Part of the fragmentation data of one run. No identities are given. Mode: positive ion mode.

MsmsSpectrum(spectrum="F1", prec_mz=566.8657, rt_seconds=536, msms=[(563.481,0.12),(563.362,0.13),(549.383,0.13),(520.561,0.11),(501.290,0.10),(447.228,0.14),(432.370,0.10),(395.896,0.12),(368.873,0.10),(294.936,0.12),(267.123,0.12),(261.220,0.11),(228.959,0.10),(226.950,1.00),(162.940,0.11),(158.964,0.85),(139.012,0.16),(90.985,0.15)])

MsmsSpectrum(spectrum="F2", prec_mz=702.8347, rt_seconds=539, msms=[(640.371,0.13),(587.274,0.12),(572.866,0.12),(566.885,0.11),(497.086,0.11),(474.870,0.13),(430.902,0.11),(362.928,0.26),(329.248,0.19),(325.135,0.12),(295.944,0.12),(294.938,0.26),(227.950,0.16),(226.951,1.00),(219.095,0.12),(178.125,0.11),(168.062,0.12),(158.964,0.23)])

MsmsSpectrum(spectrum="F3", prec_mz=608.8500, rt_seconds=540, msms=[(497.272,0.12),(469.245,0.13),(455.257,0.11),(388.877,0.17),(358.860,0.10),(327.915,0.10),(320.864,0.13),(320.227,0.11),(309.232,0.11),(308.176,0.15),(288.111,0.12),(268.946,0.11),(265.964,0.13),(226.950,0.25),(204.056,0.11),(201.955,0.13),(200.953,1.00),(158.964,0.22)])

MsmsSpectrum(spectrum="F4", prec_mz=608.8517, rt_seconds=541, msms=[(579.357,0.12),(576.381,0.12),(547.404,0.12),(514.889,0.11),(446.917,0.12),(337.264,0.10),(336.926,0.13),(335.012,0.17),(329.240,0.12),(269.948,0.12),(264.256,0.11),(248.080,0.11),(243.954,0.12),(226.954,0.12),(201.953,0.16),(200.951,1.00),(184.073,0.10),(158.962,0.12)])

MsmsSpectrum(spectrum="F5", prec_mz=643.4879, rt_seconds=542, msms=[(628.415,0.15),(520.504,0.15),(519.496,0.41),(518.589,0.17),(518.495,1.00),(501.489,0.38),(500.485,0.96),(421.209,0.17),(409.149,0.15),(353.915,0.16),(340.984,0.17),(262.252,0.35),(245.224,0.23),(179.181,0.16),(165.187,0.17),(159.965,0.15),(158.959,0.15),(119.087,0.18)])

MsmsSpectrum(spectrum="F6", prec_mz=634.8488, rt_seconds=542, msms=[(633.151,0.10),(632.402,0.08),(577.433,0.08),(520.292,0.08),(498.822,0.09),(366.900,0.09),(363.921,0.08),(362.924,0.24),(301.170,0.08),(294.939,0.13),(230.934,0.08),(227.963,0.08),(226.949,1.00),(177.093,0.09),(169.157,0.10),(158.999,0.08),(158.964,0.10),(128.950,0.08)])

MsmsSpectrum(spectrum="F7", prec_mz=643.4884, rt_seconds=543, msms=[(625.501,0.17),(520.496,0.13),(519.497,0.50),(518.490,1.00),(507.158,0.13),(502.488,0.14),(501.485,0.26),(500.484,0.24),(371.147,0.13),(320.149,0.11),(280.258,0.17),(263.257,0.13),(262.251,0.73),(236.930,0.12),(219.139,0.11),(158.965,0.18),(111.126,0.15),(95.085,0.13)])

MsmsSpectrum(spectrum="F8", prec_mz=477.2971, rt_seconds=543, msms=[(475.325,1.00),(418.297,0.23),(417.375,0.20),(417.275,0.26),(367.182,0.28),(366.188,0.23),(365.192,0.65),(323.185,0.26),(314.235,0.27),(304.171,0.31),(283.192,0.20),(273.172,0.31),(171.067,0.46),(163.070,0.19),(154.054,0.27),(153.053,0.51),(149.088,0.21),(137.057,0.26)])

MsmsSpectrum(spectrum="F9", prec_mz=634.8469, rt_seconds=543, msms=[(633.325,0.12),(633.140,0.16),(632.091,0.15),(598.378,0.19),(561.296,0.14),(512.402,0.13),(489.292,0.16),(424.880,0.16),(421.907,0.13),(362.916,0.28),(359.881,0.12),(294.940,0.25),(226.951,1.00),(200.952,0.13),(177.112,0.15),(176.977,0.12),(158.962,0.66),(141.089,0.17)])

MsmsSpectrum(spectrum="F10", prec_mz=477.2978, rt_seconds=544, msms=[(475.710,0.14),(475.517,0.17),(475.319,0.51),(461.366,0.14),(417.353,0.12),(366.195,0.13),(365.191,1.00),(311.286,0.13),(305.178,0.13),(275.116,0.15),(253.054,0.14),(207.074,0.13),(166.989,0.16),(153.055,0.54),(149.044,0.14),(129.984,0.12),(128.959,0.18),(125.058,0.16)])

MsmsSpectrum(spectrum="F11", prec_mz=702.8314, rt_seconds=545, msms=[(674.468,0.16),(447.228,0.18),(438.506,0.30),(430.911,0.17),(368.892,0.15),(364.915,0.15),(362.987,0.16),(362.924,0.62),(325.690,0.17),(323.117,0.26),(294.938,0.50),(294.858,0.16),(233.152,0.15),(226.951,1.00),(209.078,0.19),(200.952,0.18),(159.967,0.19),(158.966,0.46)])

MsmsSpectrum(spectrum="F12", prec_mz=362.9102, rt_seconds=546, msms=[(361.280,0.20),(361.212,0.11),(361.151,0.19),(353.024,0.08),(321.213,0.11),(305.283,0.09),(253.149,0.15),(232.057,0.12),(227.954,0.17),(226.951,0.50),(203.076,0.14),(193.033,0.18),(158.964,1.00),(149.018,0.10),(90.979,0.18),(62.915,0.05)])

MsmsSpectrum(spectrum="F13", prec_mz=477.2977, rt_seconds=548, msms=[(475.331,0.12),(418.300,0.11),(417.296,0.29),(366.194,0.13),(365.191,0.44),(306.171,0.13),(305.171,0.20),(253.070,0.13),(193.048,0.05),(191.128,0.06),(180.075,0.05),(172.074,0.14),(171.066,0.74),(154.058,0.08),(153.055,1.00),(135.045,0.10),(126.059,0.05),(125.060,0.26)])

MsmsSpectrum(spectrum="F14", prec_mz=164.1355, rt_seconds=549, msms=[(164.139,0.20),(150.138,0.08),(149.120,0.18),(148.112,0.14),(146.100,0.14),(144.168,0.04),(136.108,0.10),(135.104,1.00),(134.096,0.95),(130.062,0.13),(122.103,0.12),(121.088,0.08),(119.068,0.07),(117.074,0.15),(106.070,0.13)])

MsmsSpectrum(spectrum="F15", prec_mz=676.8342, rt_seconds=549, msms=[(378.930,0.17),(338.343,1.00),(336.927,0.25),(322.378,0.13),(322.315,0.17),(321.314,0.20),(294.953,0.12),(282.277,0.15),(252.872,0.22),(226.956,0.20),(205.187,0.12),(200.951,0.71),(198.175,0.12),(191.180,0.13),(149.132,0.14),(111.116,0.14),(107.092,0.12),(95.085,0.13)])

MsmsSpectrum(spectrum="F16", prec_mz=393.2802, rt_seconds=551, msms=[(376.169,0.11),(354.658,0.08),(353.037,0.09),(289.103,0.07),(285.271,0.07),(283.178,0.08),(282.173,0.10),(281.171,0.12),(277.142,0.11),(253.129,0.10),(237.109,0.09),(174.985,0.07),(167.027,0.11),(153.055,0.15),(150.029,0.18),(149.021,1.00),(122.027,0.07),(121.025,0.12)])

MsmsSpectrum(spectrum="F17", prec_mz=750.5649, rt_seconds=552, msms=[(551.151,0.05),(498.890,0.05),(479.335,0.05),(463.911,0.05),(431.270,0.04),(415.267,0.10),(414.269,0.46),(413.263,1.00),(411.279,0.04),(409.308,0.04),(393.296,0.06),(382.219,0.05),(363.297,0.04),(363.217,0.05),(349.215,0.04),(301.139,0.11),(226.945,0.12),(158.963,0.04)])

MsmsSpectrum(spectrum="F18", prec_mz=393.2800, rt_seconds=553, msms=[(335.136,0.05),(282.175,0.04),(281.171,0.06),(168.030,0.04),(167.035,0.06),(151.021,0.04),(150.028,0.16),(149.073,0.04),(149.023,1.00),(121.060,0.04),(121.027,0.10),(111.113,0.04)])

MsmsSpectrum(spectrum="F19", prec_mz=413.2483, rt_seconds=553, msms=[(411.212,0.14),(397.240,0.07),(385.222,0.13),(304.129,0.06),(303.144,0.35),(302.149,0.14),(301.140,0.78),(293.175,0.17),(287.124,0.12),(276.160,0.18),(206.968,0.13),(190.019,0.13),(189.015,1.00),(173.075,0.14),(172.118,0.21),(172.008,0.11),(171.007,0.37)])

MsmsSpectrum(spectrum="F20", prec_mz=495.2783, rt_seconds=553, msms=[(493.315,0.29),(438.071,0.21),(432.350,0.22),(429.462,0.16),(429.313,0.34),(429.284,0.23),(413.269,0.31),(382.158,0.31),(346.155,0.27),(333.197,0.31),(331.147,0.30),(330.156,0.47),(295.148,0.20),(226.947,1.00),(182.992,0.29),(159.959,0.36),(158.965,0.80),(90.979,0.32)])

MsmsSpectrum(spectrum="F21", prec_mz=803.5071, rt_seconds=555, msms=[(748.851,0.09),(719.314,0.08),(665.356,0.07),(467.168,0.07),(438.507,0.16),(433.327,0.09),(431.932,0.09),(415.278,0.10),(414.268,0.35),(413.266,1.00),(395.886,0.08),(394.892,0.09),(391.275,0.13),(362.922,0.20),(329.249,0.08),(251.039,0.08),(226.949,0.26),(200.940,0.11)])

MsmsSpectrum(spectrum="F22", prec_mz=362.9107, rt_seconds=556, msms=[(232.060,0.15),(226.959,0.32),(183.046,0.34),(160.045,0.10),(159.972,0.12),(158.963,1.00),(90.983,0.32)])

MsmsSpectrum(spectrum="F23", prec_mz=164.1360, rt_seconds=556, msms=[(149.118,0.36),(148.111,0.45),(146.083,0.16),(136.110,0.31),(135.103,1.00),(134.097,0.60),(132.078,0.08),(131.081,0.07),(129.056,0.18),(123.097,0.13),(122.090,0.14),(121.083,0.16),(120.082,0.19),(119.054,0.12),(118.060,0.20),(117.069,0.14),(107.071,0.14),(56.993,0.08)])

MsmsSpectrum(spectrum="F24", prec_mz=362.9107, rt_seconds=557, msms=[(361.325,0.21),(356.176,0.24),(346.200,0.22),(320.265,0.17),(314.024,0.20),(294.933,0.16),(292.066,0.13),(243.050,0.15),(240.043,0.17),(235.141,0.15),(232.066,0.16),(230.054,0.25),(226.950,0.58),(213.054,0.16),(160.978,0.20),(159.967,0.20),(158.965,1.00),(90.977,0.16)])

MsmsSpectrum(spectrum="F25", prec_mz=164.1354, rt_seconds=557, msms=[(152.957,0.10),(149.118,0.43),(148.109,0.21),(136.108,0.11),(135.104,1.00),(134.096,0.64),(132.058,0.11),(120.084,0.28),(118.068,0.09),(106.066,0.08)])

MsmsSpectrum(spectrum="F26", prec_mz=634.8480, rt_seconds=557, msms=[(572.303,0.11),(522.580,0.07),(506.236,0.08),(384.107,0.08),(362.933,0.07),(296.940,0.08),(294.934,0.07),(263.122,0.10),(247.153,0.09),(235.126,0.07),(227.951,0.13),(226.992,0.08),(226.951,1.00),(200.955,0.08),(183.067,0.09),(159.962,0.08),(158.966,0.29),(90.975,0.07)])

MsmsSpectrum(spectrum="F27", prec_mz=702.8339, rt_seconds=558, msms=[(569.104,0.14),(500.895,0.11),(481.192,0.12),(478.315,0.14),(439.501,0.12),(438.503,0.11),(433.340,0.11),(430.906,0.30),(402.282,0.12),(363.936,0.24),(363.291,0.12),(362.929,0.46),(305.199,0.13),(294.937,0.19),(279.165,0.12),(226.951,1.00),(178.120,0.14),(158.963,0.19)])

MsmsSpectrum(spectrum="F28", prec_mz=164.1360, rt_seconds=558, msms=[(150.125,0.14),(149.115,0.09),(148.111,0.28),(146.096,0.11),(137.113,0.06),(136.166,0.07),(136.112,0.25),(136.078,0.08),(135.169,0.04),(135.103,1.00),(134.095,0.43),(121.090,0.11),(120.080,0.16),(115.053,0.13),(107.077,0.11),(91.911,0.08)])

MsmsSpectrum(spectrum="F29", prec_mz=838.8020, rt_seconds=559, msms=[(835.479,0.16),(612.869,0.17),(507.910,0.17),(498.899,0.28),(485.162,0.20),(465.220,0.16),(464.529,0.22),(430.910,1.00),(415.167,0.22),(413.263,0.17),(366.353,0.17),(362.918,0.52),(362.846,0.18),(294.946,0.35),(289.167,0.19),(227.957,0.17),(226.951,0.65),(158.964,0.17)])

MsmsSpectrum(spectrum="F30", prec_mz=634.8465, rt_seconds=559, msms=[(633.180,0.10),(632.399,0.09),(573.329,0.10),(497.460,0.10),(463.406,0.09),(430.893,0.09),(362.923,0.14),(353.842,0.11),(294.936,0.15),(246.143,0.09),(228.953,0.10),(226.950,1.00),(200.948,0.09),(191.096,0.10),(163.108,0.10),(158.964,0.17),(153.080,0.09),(125.062,0.08)])

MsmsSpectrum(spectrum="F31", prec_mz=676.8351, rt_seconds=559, msms=[(674.399,0.36),(673.479,0.20),(582.858,0.17),(540.884,0.17),(509.890,0.17),(501.356,0.19),(472.899,0.21),(404.913,1.00),(393.281,0.22),(393.215,0.17),(388.325,0.16),(337.138,0.17),(336.928,0.31),(243.934,0.29),(226.951,0.34),(200.952,0.51),(158.964,0.25),(122.032,0.25)])

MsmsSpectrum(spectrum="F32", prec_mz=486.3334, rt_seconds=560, msms=[(484.229,0.23),(377.278,0.22),(375.237,0.44),(374.230,1.00),(345.237,0.21),(331.151,0.26),(312.319,0.19),(311.194,0.19),(303.144,0.24),(287.067,0.23),(262.106,0.37),(231.096,0.19),(226.954,0.36),(223.997,0.31),(219.097,0.28),(195.093,0.31),(174.954,0.22),(158.961,0.17)])

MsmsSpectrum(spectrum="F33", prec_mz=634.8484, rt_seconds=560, msms=[(600.376,0.13),(568.832,0.09),(501.353,0.08),(477.300,0.08),(473.416,0.09),(379.288,0.11),(363.920,0.08),(362.926,0.15),(294.941,0.13),(267.120,0.08),(265.960,0.10),(263.131,0.08),(247.156,0.11),(246.147,0.09),(227.955,0.12),(226.950,1.00),(158.962,0.23),(129.982,0.09)])

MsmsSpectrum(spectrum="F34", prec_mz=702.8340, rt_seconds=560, msms=[(646.400,0.06),(640.822,0.07),(637.536,0.07),(631.895,0.06),(627.630,0.07),(516.482,0.09),(501.348,0.08),(497.341,0.06),(431.352,0.06),(430.912,0.06),(378.289,0.07),(363.131,0.06),(362.928,0.16),(336.912,0.06),(294.935,0.29),(242.934,0.06),(226.950,1.00),(158.966,0.06)])

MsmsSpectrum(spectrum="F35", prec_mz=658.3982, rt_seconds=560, msms=[(656.345,0.45),(599.409,0.98),(486.278,0.43),(468.437,0.49),(457.339,0.38),(457.309,0.37),(433.732,0.57),(393.289,0.48),(383.852,0.43),(376.171,0.45),(292.148,0.46),(274.150,0.46),(259.932,0.42),(252.880,0.43),(237.104,0.50),(226.950,1.00),(158.965,0.53),(113.060,0.41)])

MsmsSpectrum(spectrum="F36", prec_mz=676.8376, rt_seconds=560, msms=[(641.451,0.17),(554.897,0.16),(519.358,0.19),(486.360,0.16),(430.919,0.17),(408.878,0.18),(393.307,0.18),(388.851,0.20),(381.924,0.18),(336.923,0.67),(329.237,0.17),(310.920,0.27),(288.918,0.16),(268.940,0.16),(201.951,0.17),(200.950,1.00),(174.966,0.21),(158.962,0.18)])

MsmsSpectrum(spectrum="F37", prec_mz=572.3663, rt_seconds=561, msms=[(514.369,0.21),(513.377,0.20),(512.374,0.41),(489.363,0.19),(471.233,0.18),(461.328,0.19),(461.285,0.19),(460.262,0.51),(425.385,0.19),(399.242,0.18),(348.139,0.28),(288.114,0.19),(268.935,0.20),(266.138,0.68),(249.144,0.18),(249.123,0.21),(248.127,1.00),(202.118,0.18)])

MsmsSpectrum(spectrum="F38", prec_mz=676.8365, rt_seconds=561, msms=[(673.518,0.12),(636.462,0.14),(582.888,0.13),(573.427,0.13),(538.250,0.13),(514.888,0.13),(464.561,0.13),(394.303,0.16),(362.924,0.12),(336.924,0.42),(332.228,0.13),(270.986,0.13),(265.961,0.29),(226.947,0.31),(201.954,0.14),(200.952,1.00),(190.921,0.15),(158.963,0.13)])

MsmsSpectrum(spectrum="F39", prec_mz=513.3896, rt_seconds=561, msms=[(511.556,0.77),(511.313,0.36),(510.557,0.36),(478.741,0.30),(475.316,0.49),(449.268,0.51),(434.247,0.43),(395.089,0.42),(379.204,0.62),(310.928,0.67),(239.960,0.74),(238.910,0.78),(226.949,0.77),(216.906,1.00),(200.952,0.49),(193.094,0.54),(158.969,0.68),(152.038,0.84)])

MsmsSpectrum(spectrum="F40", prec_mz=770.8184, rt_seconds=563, msms=[(709.548,0.15),(709.505,0.15),(597.893,0.16),(573.156,0.15),(563.544,0.14),(472.920,0.19),(431.916,0.25),(431.358,0.20),(430.912,0.55),(409.270,0.19),(362.926,0.91),(329.177,0.21),(320.871,0.14),(294.940,0.34),(251.143,0.16),(226.950,1.00),(158.967,0.35),(150.135,0.18)])

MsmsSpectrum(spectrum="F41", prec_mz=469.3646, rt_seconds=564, msms=[(467.259,0.48),(412.667,0.68),(409.298,0.64),(396.777,0.74),(385.188,0.28),(363.216,0.41),(266.975,0.74),(226.947,0.46),(201.011,0.54),(200.954,1.00),(200.859,0.31),(195.063,0.59),(181.051,0.56),(158.963,0.80),(151.073,0.96),(129.987,0.91)])

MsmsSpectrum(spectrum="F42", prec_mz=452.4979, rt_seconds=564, msms=[(450.273,0.77),(449.370,0.26),(283.304,0.59),(275.133,0.75),(271.324,0.62),(271.084,0.79),(263.158,0.92),(242.929,0.34),(237.019,0.64),(229.270,0.61),(228.262,0.84),(200.952,0.82),(185.887,0.64),(181.080,0.57),(177.091,0.49),(109.063,1.00)])

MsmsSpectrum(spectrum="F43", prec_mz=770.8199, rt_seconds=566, msms=[(760.841,0.12),(636.738,0.11),(622.878,0.12),(544.864,0.14),(521.420,0.12),(498.901,0.13),(498.825,0.15),(430.913,0.62),(413.260,0.11),(393.291,0.15),(378.344,0.14),(363.918,0.14),(362.925,0.68),(336.923,0.15),(294.940,0.20),(243.214,0.15),(227.952,0.18),(226.952,1.00)])

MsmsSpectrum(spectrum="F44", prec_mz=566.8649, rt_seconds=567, msms=[(564.865,0.07),(534.819,0.07),(429.304,0.10),(371.154,0.07),(363.848,0.07),(362.926,0.11),(358.134,0.07),(296.949,0.07),(294.944,0.12),(279.174,0.07),(270.314,0.09),(243.934,0.07),(242.934,0.08),(226.952,1.00),(224.056,0.10),(221.114,0.08),(159.968,0.07),(158.962,0.45)])

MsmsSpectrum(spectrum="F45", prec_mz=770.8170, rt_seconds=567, msms=[(704.576,0.14),(702.787,0.14),(634.879,0.23),(592.172,0.14),(566.885,0.18),(540.903,0.13),(500.893,0.14),(499.903,0.24),(499.029,0.14),(498.893,0.41),(432.913,0.20),(430.914,1.00),(417.368,0.18),(381.323,0.15),(362.925,0.23),(294.931,0.18),(226.947,0.34),(158.964,0.15)])

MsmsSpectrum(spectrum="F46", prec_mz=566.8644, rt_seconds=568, msms=[(564.581,0.08),(497.359,0.09),(407.306,0.09),(371.204,0.09),(282.322,0.08),(277.126,0.08),(262.934,0.11),(248.970,0.11),(228.950,0.15),(227.953,0.24),(226.951,1.00),(221.185,0.09),(221.123,0.11),(177.154,0.09),(160.962,0.08),(159.114,0.09),(158.962,0.54),(147.003,0.09)])

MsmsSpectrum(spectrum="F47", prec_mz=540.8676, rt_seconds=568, msms=[(538.586,0.08),(538.286,0.11),(537.271,0.10),(417.348,0.10),(393.318,0.10),(379.071,0.09),(336.932,0.13),(336.079,0.12),(309.129,0.13),(266.983,0.10),(265.966,0.14),(250.883,0.12),(226.948,0.09),(202.962,0.08),(200.950,1.00),(158.961,0.10),(135.003,0.10),(132.983,0.09)])

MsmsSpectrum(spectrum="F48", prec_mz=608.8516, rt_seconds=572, msms=[(605.444,0.08),(545.291,0.08),(378.923,0.13),(362.938,0.08),(336.920,0.16),(310.926,0.10),(271.103,0.08),(270.976,0.09),(268.965,0.08),(268.942,0.11),(265.960,0.08),(226.949,0.23),(201.959,0.10),(201.143,0.08),(200.951,1.00),(176.950,0.10),(158.962,0.15),(129.991,0.08)])

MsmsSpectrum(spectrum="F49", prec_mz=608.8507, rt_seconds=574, msms=[(605.489,0.10),(519.360,0.08),(511.926,0.11),(497.290,0.08),(471.411,0.09),(404.957,0.08),(378.166,0.15),(340.903,0.09),(340.282,0.08),(336.926,0.21),(265.968,0.15),(253.151,0.12),(236.098,0.08),(226.952,0.15),(202.959,0.09),(200.985,0.09),(200.951,1.00),(158.964,0.26)])

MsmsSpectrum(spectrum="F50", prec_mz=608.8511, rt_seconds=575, msms=[(446.911,0.12),(411.869,0.12),(404.915,0.09),(363.180,0.10),(351.126,0.10),(336.928,0.25),(310.930,0.10),(288.890,0.11),(268.936,0.14),(226.948,0.15),(205.057,0.09),(201.959,0.10),(200.951,1.00),(193.115,0.11),(193.088,0.12),(158.966,0.11),(140.107,0.10),(113.062,0.10)])

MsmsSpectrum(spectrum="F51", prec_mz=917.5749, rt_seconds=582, msms=[(749.422,0.19),(731.413,0.24),(694.363,0.43),(693.362,0.52),(638.301,0.36),(637.297,1.00),(583.225,0.18),(581.240,0.56),(563.210,0.19),(528.306,0.30),(527.294,0.75),(472.237,0.25),(471.235,0.67),(430.913,0.19),(417.171,0.18),(416.172,0.18),(415.176,0.48),(393.291,0.19)])

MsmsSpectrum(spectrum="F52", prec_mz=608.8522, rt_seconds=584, msms=[(606.395,0.37),(605.398,0.16),(605.271,0.09),(514.882,0.08),(494.285,0.08),(403.307,0.09),(394.906,0.11),(379.912,0.08),(362.926,0.09),(294.939,0.09),(270.988,0.09),(226.955,0.16),(225.076,0.08),(211.030,0.11),(200.951,1.00),(174.943,0.08),(158.967,0.13),(129.989,0.10)])

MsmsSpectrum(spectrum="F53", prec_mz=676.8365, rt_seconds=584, msms=[(650.936,0.17),(606.399,0.13),(546.578,0.16),(446.901,0.15),(430.913,0.12),(404.911,0.44),(403.079,0.14),(389.271,0.15),(362.920,0.12),(362.255,0.15),(336.925,0.41),(301.127,0.13),(280.149,0.12),(266.002,0.15),(265.956,0.17),(242.925,0.14),(200.951,1.00),(158.969,0.11)])

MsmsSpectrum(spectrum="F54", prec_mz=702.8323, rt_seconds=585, msms=[(635.484,0.05),(500.909,0.05),(499.890,0.04),(490.990,0.06),(489.884,0.04),(461.397,0.04),(430.908,0.13),(366.191,0.04),(363.933,0.05),(362.926,0.31),(352.899,0.04),(331.202,0.05),(294.937,0.13),(226.989,0.06),(226.951,1.00),(204.079,0.06),(200.946,0.05),(158.963,0.21)])

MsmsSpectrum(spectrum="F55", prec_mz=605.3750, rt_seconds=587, msms=[(603.442,0.19),(602.442,0.20),(546.383,0.25),(545.384,0.64),(534.159,0.13),(493.274,0.20),(433.246,0.37),(369.122,0.14),(354.908,0.14),(336.968,0.12),(281.138,0.24),(265.964,0.25),(237.145,0.14),(233.092,0.15),(226.953,0.30),(225.074,1.00),(200.950,0.57),(129.989,0.13)])

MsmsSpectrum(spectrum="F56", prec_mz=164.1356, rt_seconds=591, msms=[(157.982,0.05),(150.118,0.08),(149.119,0.26),(148.108,0.17),(148.084,0.10),(146.097,0.07),(137.109,0.11),(136.109,0.09),(135.104,1.00),(134.096,0.46),(122.076,0.10),(121.087,0.16),(120.080,0.23),(118.068,0.08),(117.061,0.12),(116.061,0.07),(107.075,0.23),(91.051,0.09)])

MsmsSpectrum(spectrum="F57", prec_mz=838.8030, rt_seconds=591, msms=[(702.850,0.10),(702.351,0.08),(567.906,0.08),(566.878,0.29),(498.900,0.23),(497.853,0.08),(467.540,0.14),(466.526,0.09),(456.829,0.08),(432.921,0.18),(432.838,0.09),(431.912,0.23),(430.914,1.00),(364.928,0.09),(362.927,0.50),(294.936,0.14),(226.951,0.70),(203.996,0.10)])

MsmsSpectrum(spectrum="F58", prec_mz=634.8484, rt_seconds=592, msms=[(632.353,0.04),(601.534,0.05),(574.430,0.04),(571.010,0.03),(563.422,0.03),(560.426,0.04),(525.347,0.03),(504.260,0.03),(483.234,0.04),(406.345,0.04),(365.100,0.04),(362.918,0.07),(294.936,0.07),(227.955,0.11),(226.949,1.00),(218.128,0.03),(181.025,0.05),(158.962,0.17)])

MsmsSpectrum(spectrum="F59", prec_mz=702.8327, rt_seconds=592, msms=[(659.257,0.04),(457.316,0.05),(447.306,0.05),(440.154,0.04),(437.173,0.05),(431.912,0.04),(430.909,0.11),(419.276,0.04),(363.929,0.05),(362.920,0.30),(361.323,0.05),(319.107,0.04),(294.935,0.14),(226.949,1.00),(199.113,0.04),(181.079,0.04),(158.964,0.20),(104.994,0.04)])

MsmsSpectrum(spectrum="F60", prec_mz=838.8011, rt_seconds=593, msms=[(770.853,0.19),(702.795,0.11),(634.822,0.11),(498.895,0.26),(498.823,0.11),(483.356,0.13),(472.914,0.10),(465.906,0.10),(430.910,1.00),(420.904,0.11),(385.131,0.15),(364.928,0.10),(363.921,0.13),(362.924,0.56),(294.936,0.25),(244.027,0.10),(227.954,0.21),(226.950,0.84)])

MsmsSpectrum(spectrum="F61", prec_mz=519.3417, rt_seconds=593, msms=[(517.396,0.13),(516.394,0.08),(516.345,0.08),(455.300,0.09),(408.241,0.17),(407.489,0.08),(407.297,0.09),(407.239,1.00),(402.938,0.09),(295.114,0.16),(262.146,0.08),(246.114,0.07),(233.224,0.08),(226.947,0.09),(201.956,0.10),(200.948,0.09),(158.968,0.09),(109.102,0.08)])

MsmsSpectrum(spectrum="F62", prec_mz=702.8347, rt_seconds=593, msms=[(700.475,0.11),(499.359,0.05),(498.927,0.05),(497.120,0.05),(430.918,0.18),(362.923,0.19),(320.155,0.05),(301.210,0.05),(294.939,0.10),(274.139,0.06),(255.062,0.05),(242.921,0.09),(228.956,0.09),(227.958,0.06),(226.950,1.00),(177.088,0.05),(158.962,0.14),(55.033,0.05)])

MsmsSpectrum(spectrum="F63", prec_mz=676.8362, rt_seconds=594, msms=[(540.886,0.26),(473.896,0.15),(472.905,0.36),(447.897,0.10),(430.902,0.11),(404.915,0.73),(362.918,0.27),(336.928,1.00),(321.181,0.12),(321.145,0.11),(305.251,0.13),(301.217,0.12),(265.964,0.32),(265.107,0.11),(242.922,0.10),(226.948,0.22),(200.951,0.25),(158.966,0.12)])

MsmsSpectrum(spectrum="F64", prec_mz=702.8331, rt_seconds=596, msms=[(700.469,0.42),(640.458,0.06),(475.433,0.07),(447.902,0.05),(430.917,0.21),(429.232,0.05),(376.206,0.05),(364.926,0.05),(362.928,0.21),(362.847,0.07),(346.166,0.06),(320.251,0.05),(294.939,0.11),(227.954,0.08),(226.951,1.00),(162.076,0.05),(158.966,0.14),(129.987,0.05)])

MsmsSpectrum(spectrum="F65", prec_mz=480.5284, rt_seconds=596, msms=[(478.559,0.58),(477.571,0.34),(477.375,0.31),(476.402,0.39),(390.117,0.41),(366.180,0.35),(352.225,0.23),(344.133,0.34),(331.141,0.39),(321.203,0.30),(292.185,0.44),(272.324,0.70),(256.301,0.48),(230.919,0.42),(193.086,0.37),(170.922,0.51),(158.967,1.00),(153.053,0.49)])

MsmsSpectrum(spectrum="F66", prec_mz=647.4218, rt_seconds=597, msms=[(627.507,0.33),(613.887,0.28),(536.323,0.30),(517.328,0.53),(511.251,0.29),(476.867,0.32),(476.771,0.29),(442.887,0.33),(394.758,0.31),(304.972,0.35),(284.920,0.28),(265.956,0.30),(249.160,0.33),(242.925,0.30),(226.949,1.00),(222.184,0.34),(174.926,0.27),(129.985,0.28)])

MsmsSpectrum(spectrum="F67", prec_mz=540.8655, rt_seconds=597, msms=[(495.352,0.07),(492.322,0.09),(475.369,0.09),(404.921,0.09),(362.920,0.10),(340.892,0.07),(310.879,0.13),(291.152,0.08),(275.169,0.07),(261.192,0.09),(249.166,0.08),(247.172,0.07),(243.938,0.07),(226.952,0.16),(200.953,1.00),(184.892,0.08),(158.968,0.20),(129.987,0.09)])

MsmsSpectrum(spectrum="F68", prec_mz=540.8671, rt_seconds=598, msms=[(539.309,0.10),(537.612,0.08),(498.390,0.09),(498.292,0.08),(427.234,0.08),(385.160,0.09),(298.904,0.10),(294.868,0.11),(279.168,0.09),(265.964,0.10),(263.128,0.08),(242.928,0.09),(226.950,0.17),(200.952,1.00),(181.096,0.10),(180.120,0.10),(173.056,0.08),(135.003,0.24)])

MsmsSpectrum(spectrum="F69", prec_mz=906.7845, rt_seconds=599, msms=[(770.864,0.14),(663.893,0.14),(621.454,0.13),(566.959,0.16),(566.887,0.54),(540.376,0.13),(498.900,0.47),(477.088,0.13),(467.533,0.13),(432.923,0.16),(431.910,0.13),(430.914,0.80),(363.927,0.14),(362.924,0.58),(294.940,0.24),(265.954,0.13),(229.080,0.14),(226.951,1.00)])

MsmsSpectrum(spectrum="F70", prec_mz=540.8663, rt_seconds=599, msms=[(497.280,0.11),(471.276,0.11),(467.985,0.11),(369.148,0.10),(336.978,0.12),(315.906,0.11),(294.861,0.14),(273.034,0.11),(269.935,0.12),(268.958,0.12),(265.966,0.11),(264.933,0.11),(227.955,0.12),(226.949,0.43),(201.959,0.14),(200.950,1.00),(158.966,0.12),(129.990,0.16)])

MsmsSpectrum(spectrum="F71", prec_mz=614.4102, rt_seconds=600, msms=[(582.378,0.31),(553.393,0.35),(543.468,0.41),(532.912,0.32),(502.313,1.00),(479.782,0.37),(462.893,0.37),(391.919,0.37),(283.253,0.32),(243.938,0.30),(239.966,0.36),(226.955,0.71),(205.080,0.48),(200.955,0.41),(181.075,0.41),(158.972,0.45),(112.083,0.43),(107.964,0.38)])

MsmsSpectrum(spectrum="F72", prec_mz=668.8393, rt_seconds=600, msms=[(666.650,0.19),(665.495,0.19),(639.850,0.15),(634.856,0.21),(570.858,0.24),(566.589,0.25),(556.807,0.15),(465.216,0.24),(462.876,0.28),(446.904,0.23),(430.911,0.43),(405.293,0.20),(404.896,0.16),(362.931,0.36),(340.131,0.20),(310.931,0.22),(226.948,1.00),(158.960,0.28)])

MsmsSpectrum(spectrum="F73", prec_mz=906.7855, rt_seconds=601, msms=[(760.848,0.10),(697.686,0.11),(635.329,0.12),(567.904,0.13),(566.893,0.22),(514.893,0.10),(499.907,0.14),(498.900,0.31),(472.909,0.10),(441.946,0.13),(430.915,1.00),(420.886,0.11),(363.927,0.13),(362.926,0.40),(307.258,0.11),(294.934,0.15),(226.952,0.48),(158.964,0.19)])

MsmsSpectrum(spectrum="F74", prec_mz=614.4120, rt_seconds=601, msms=[(612.621,0.51),(611.429,0.43),(571.405,0.43),(547.428,0.44),(530.875,0.59),(503.308,1.00),(502.314,0.95),(480.559,0.44),(472.899,0.56),(411.197,0.46),(390.239,0.44),(387.245,0.44),(377.226,0.46),(270.976,0.42),(226.953,0.59),(197.973,0.91),(162.943,0.47),(124.115,0.44)])

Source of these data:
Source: Acropora yongei
Acquired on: maXis
Material: coral tissue extract
Extract: 70% methanol
Method: C18 UPLC, positive ESI, maXis Q-TOF
Study: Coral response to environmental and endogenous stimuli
